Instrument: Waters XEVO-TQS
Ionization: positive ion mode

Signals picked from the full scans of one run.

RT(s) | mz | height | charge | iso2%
1028 | 195.173 | 3.3e6 | - | -
1028 | 132.381 | 3.3e6 | - | -
1028 | 154.080 | 3.2e6 | - | -
1028 | 313.141 | 2.8e6 | - | -
1028 | 312.884 | 2.8e6 | - | -
1031 | 157.600 | 3.5e6 | - | -
1031 | 167.970 | 3.3e6 | - | -
1031 | 153.056 | 3.3e6 | - | -
1031 | 312.949 | 3.1e6 | - | -
1031 | 276.208 | 3.1e6 | - | -
1031 | 170.786 | 2.9e6 | - | -
1031 | 279.856 | 2.8e6 | - | -
1031 | 223.849 | 2.8e6 | - | -
1034 | 153.248 | 4.4e6 | - | -
1034 | 165.601 | 3.8e6 | - | -
1034 | 122.332 | 3.3e6 | - | -
1034 | 117.787 | 3.2e6 | - | -
1034 | 210.919 | 2.7e6 | - | -
1034 | 327.158 | 2.7e6 | - | -
1037 | 152.992 | 3.7e6 | - | -
1037 | 165.089 | 3.7e6 | - | -
1037 | 154.144 | 3.4e6 | - | -
1037 | 152.736 | 2.6e6 | - | -
1040 | 181.283 | 4.3e6 | - | -
1040 | 170.978 | 3.6e6 | - | -
1040 | 97.881 | 3.3e6 | - | -
1040 | 165.025 | 3.2e6 | - | -
1040 | 359.034 | 3.1e6 | - | -
1040 | 167.010 | 3.1e6 | - | -
1040 | 206.759 | 3.0e6 | - | -
1040 | 289.970 | 2.9e6 | - | -
1040 | 201.830 | 2.9e6 | - | -
1040 | 346.809 | 2.7e6 | - | -
1040 | 140.318 | 2.6e6 | - | -
1043 | 149.023 | 3.6e6 | - | -
1043 | 147.167 | 3.3e6 | - | -
1043 | 333.879 | 2.7e6 | - | -
1047 | 338.104 | 4.3e6 | - | -
1047 | 223.913 | 3.8e6 | - | -
1047 | 166.818 | 3.5e6 | - | -
1050 | 337.272 | 4.3e6 | - | -
1050 | 167.202 | 4.2e6 | - | -
1050 | 336.632 | 4.1e6 | - | -
1050 | 171.106 | 3.8e6 | - | -
1050 | 166.754 | 3.6e6 | - | -
1050 | 98.137 | 3.5e6 | - | -
1050 | 360.763 | 3.4e6 | - | -
1050 | 195.237 | 3.3e6 | - | -
1050 | 164.705 | 3.0e6 | - | -
1050 | 182.756 | 2.9e6 | - | -
1050 | 282.929 | 2.9e6 | - | -
1053 | 117.915 | 4.3e6 | - | -
1053 | 171.170 | 4.1e6 | - | -
1053 | 359.675 | 4.0e6 | - | -
1053 | 327.030 | 3.7e6 | - | -
1053 | 122.332 | 3.6e6 | - | -
1053 | 152.032 | 3.4e6 | - | -
1053 | 354.170 | 3.4e6 | - | -
1053 | 125.852 | 3.3e6 | - | -
1053 | 337.336 | 3.3e6 | - | -
1053 | 185.188 | 3.1e6 | - | -
1053 | 60.244 | 3.1e6 | - | -
1053 | 148.703 | 2.9e6 | - | -
1053 | 211.751 | 2.8e6 | - | -
1056 | 206.951 | 4.0e6 | - | -
1056 | 363.643 | 3.3e6 | - | -
1056 | 227.946 | 3.2e6 | - | -
1056 | 280.112 | 3.1e6 | - | -
1056 | 311.540 | 2.6e6 | - | -
1059 | 195.109 | 4.1e6 | - | -
1059 | 142.110 | 3.9e6 | - | -
1059 | 207.015 | 3.7e6 | - | -
1059 | 201.062 | 3.6e6 | - | -
1059 | 333.751 | 3.4e6 | - | -
1059 | 200.934 | 3.4e6 | - | -
1059 | 278.512 | 3.3e6 | - | -
1059 | 109.914 | 3.1e6 | - | -
1062 | 170.850 | 4.2e6 | - | -
1062 | 153.184 | 4.2e6 | - | -
1062 | 142.046 | 4.0e6 | - | -
1062 | 192.997 | 3.7e6 | - | -
1066 | 153.824 | 4.3e6 | - | -
1066 | 202.278 | 4.0e6 | - | -
1066 | 114.011 | 4.0e6 | - | -
1066 | 207.143 | 3.9e6 | - | -
1066 | 132.381 | 3.6e6 | - | -
1066 | 166.690 | 3.5e6 | - | -
1066 | 228.138 | 3.5e6 | - | -
1066 | 191.973 | 3.4e6 | - | -
1066 | 170.914 | 3.1e6 | - | -
1066 | 183.972 | 3.1e6 | - | -
1069 | 226.857 | 4.3e6 | - | -
1069 | 200.998 | 3.9e6 | - | -
1069 | 139.486 | 3.8e6 | - | -
1069 | 164.897 | 3.6e6 | - | -
1069 | 193.189 | 3.0e6 | - | -
1069 | 275.888 | 3.0e6 | - | -
1072 | 276.144 | 4.3e6 | - | -
1072 | 152.800 | 4.2e6 | - | -
1072 | 154.592 | 4.2e6 | - | -
1072 | 183.140 | 3.9e6 | - | -
1072 | 182.756 | 3.7e6 | - | -
1072 | 345.529 | 3.6e6 | - | -
1072 | 149.151 | 3.4e6 | - | -
1072 | 227.882 | 3.4e6 | - | -
1072 | 191.077 | 3.3e6 | - | -
1072 | 183.204 | 3.2e6 | - | -
1072 | 252.077 | 3.2e6 | - | -
1072 | 294.834 | 2.9e6 | - | -
1075 | 338.232 | 4.3e6 | - | -
1075 | 295.154 | 4.2e6 | - | -
1075 | 226.985 | 3.7e6 | - | -
1075 | 153.056 | 3.7e6 | - | -
1075 | 182.884 | 3.5e6 | - | -
1075 | 347.001 | 3.5e6 | - | -
1075 | 164.961 | 3.5e6 | - | -
1075 | 127.068 | 3.3e6 | - | -
1075 | 167.778 | 3.2e6 | - | -
1075 | 152.736 | 3.0e6 | - | -
1078 | 165.153 | 4.0e6 | - | -
1078 | 210.791 | 4.0e6 | - | -
1078 | 190.949 | 4.0e6 | - | -
1078 | 98.201 | 3.8e6 | - | -
1078 | 201.830 | 3.6e6 | - | -
1078 | 152.864 | 3.4e6 | - | -
1078 | 295.090 | 3.3e6 | - | -
1078 | 141.918 | 3.3e6 | - | -
1078 | 206.759 | 2.9e6 | - | -
1078 | 239.211 | 2.8e6 | - | -
1081 | 146.591 | 4.2e6 | - | -
1081 | 206.951 | 4.1e6 | - | -
1081 | 151.008 | 3.3e6 | - | -
1081 | 279.984 | 3.2e6 | - | -
1081 | 157.664 | 3.1e6 | - | -
1085 | 209.703 | 3.7e6 | - | -
1085 | 168.034 | 3.6e6 | - | -
1085 | 279.856 | 3.1e6 | - | -
1088 | 361.275 | 4.2e6 | - | -
1088 | 141.854 | 3.8e6 | - | -
1088 | 150.944 | 3.5e6 | - | -
1088 | 154.016 | 3.4e6 | - | -
1088 | 238.955 | 3.3e6 | - | -
1088 | 334.007 | 3.1e6 | - | -
1091 | 290.034 | 3.9e6 | - | -
1091 | 279.792 | 3.2e6 | - | -
1091 | 294.770 | 3.1e6 | - | -
1094 | 171.042 | 3.9e6 | - | -
1094 | 131.549 | 3.6e6 | - | -
1094 | 190.693 | 3.6e6 | - | -
1094 | 276.208 | 3.4e6 | - | -
1097 | 346.361 | 4.3e6 | - | -
1097 | 152.928 | 4.2e6 | - | -
1097 | 149.023 | 4.0e6 | - | -
1097 | 125.788 | 3.9e6 | - | -
1097 | 228.266 | 3.9e6 | - | -
1097 | 162.977 | 3.7e6 | - | -
1100 | 141.662 | 4.0e6 | - | -
1100 | 148.767 | 3.7e6 | - | -
1100 | 125.724 | 3.6e6 | - | -
1100 | 217.064 | 3.3e6 | - | -
1103 | 338.104 | 4.1e6 | - | -
1103 | 209.063 | 3.9e6 | - | -
1103 | 226.793 | 3.8e6 | - | -
1103 | 98.137 | 3.7e6 | - | -
1103 | 165.153 | 3.6e6 | - | -
1103 | 164.769 | 3.3e6 | - | -
1107 | 211.175 | 4.4e6 | - | -
1107 | 59.924 | 4.3e6 | - | -
1107 | 354.234 | 4.1e6 | - | -
1107 | 113.883 | 3.9e6 | - | -
1110 | 227.946 | 4.1e6 | - | -
1110 | 274.544 | 4.1e6 | - | -
1110 | 59.732 | 4.0e6 | - | -
1110 | 206.887 | 4.0e6 | - | -
1110 | 363.643 | 3.9e6 | - | -
1110 | 228.074 | 3.9e6 | - | -
1110 | 166.754 | 3.8e6 | - | -
1110 | 194.725 | 3.8e6 | - | -
1110 | 225.513 | 3.8e6 | - | -
1110 | 239.083 | 3.8e6 | - | -
1110 | 118.043 | 3.7e6 | - | -
1110 | 126.940 | 3.7e6 | - | -
1110 | 151.968 | 3.6e6 | - | -
1110 | 368.188 | 3.5e6 | - | -
1110 | 183.076 | 3.3e6 | - | -
1110 | 224.233 | 3.3e6 | - | -
1113 | 117.979 | 4.3e6 | - | -
1113 | 192.165 | 4.1e6 | - | -
1113 | 192.869 | 4.0e6 | - | -
1113 | 154.592 | 3.8e6 | - | -
1113 | 185.124 | 3.4e6 | - | -
1116 | 275.824 | 4.3e6 | - | -
1116 | 149.087 | 4.1e6 | - | -
1116 | 228.202 | 3.8e6 | - | -
1116 | 111.002 | 3.8e6 | - | -
1116 | 275.312 | 3.6e6 | - | -
1116 | 145.759 | 3.4e6 | - | -
1116 | 226.729 | 3.2e6 | - | -
1119 | 167.138 | 4.4e6 | - | -
1119 | 368.124 | 4.1e6 | - | -
